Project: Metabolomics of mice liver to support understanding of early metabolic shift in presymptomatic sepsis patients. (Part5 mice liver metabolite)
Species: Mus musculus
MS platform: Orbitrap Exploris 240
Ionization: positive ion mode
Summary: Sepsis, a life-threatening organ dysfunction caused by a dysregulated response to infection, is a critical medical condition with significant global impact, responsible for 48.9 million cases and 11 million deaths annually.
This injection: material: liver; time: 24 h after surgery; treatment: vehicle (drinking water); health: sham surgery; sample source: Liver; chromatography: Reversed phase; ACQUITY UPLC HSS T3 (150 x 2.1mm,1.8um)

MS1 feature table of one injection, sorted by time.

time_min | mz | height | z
6.36 | 252.166 | 2.0e5 | -
6.36 | 696.706 | 1.8e5 | -
6.36 | 441.264 | 1.3e5 | -
6.36 | 678.339 | 1.1e5 | -
6.36 | 464.196 | 1.0e5 | -
6.36 | 936.045 | 9.1e4 | -
6.38 | 265.155 | 5.9e5 | -
6.38 | 537.327 | 3.9e5 | 2
6.38 | 691.353 | 3.5e5 | -
6.38 | 627.339 | 1.8e5 | 2
6.38 | 225.110 | 1.2e5 | -
6.38 | 584.377 | 1.0e5 | -
6.39 | 253.164 | 4.3e5 | -
6.39 | 416.213 | 2.9e5 | -
6.39 | 102.091 | 1.3e5 | -
6.39 | 261.127 | 1.0e5 | -
6.39 | 416.228 | 9.1e4 | -
6.40 | 540.664 | 3.0e5 | 3
6.40 | 627.954 | 1.4e5 | -
6.40 | 591.326 | 1.3e5 | -
6.40 | 367.737 | 1.3e5 | -
6.40 | 784.941 | 1.2e5 | -
6.40 | 628.154 | 1.0e5 | -
6.40 | 283.213 | 8.9e4 | -
6.41 | 202.084 | 2.9e5 | -
6.41 | 163.075 | 1.7e5 | -
6.42 | 306.145 | 4.8e5 | -
6.42 | 278.233 | 1.2e5 | -
6.42 | 211.144 | 9.0e4 | -
6.43 | 418.753 | 9.7e5 | 2
6.43 | 402.233 | 6.8e5 | -
6.43 | 524.598 | 2.2e5 | 3
6.43 | 324.189 | 1.5e5 | -
6.44 | 105.033 | 4.3e5 | -
6.44 | 180.065 | 4.3e5 | -
6.44 | 358.222 | 1.7e5 | -
6.44 | 632.011 | 1.5e5 | 3
6.44 | 374.239 | 1.4e5 | -
6.44 | 129.054 | 1.1e5 | -
6.44 | 780.947 | 1.0e5 | -
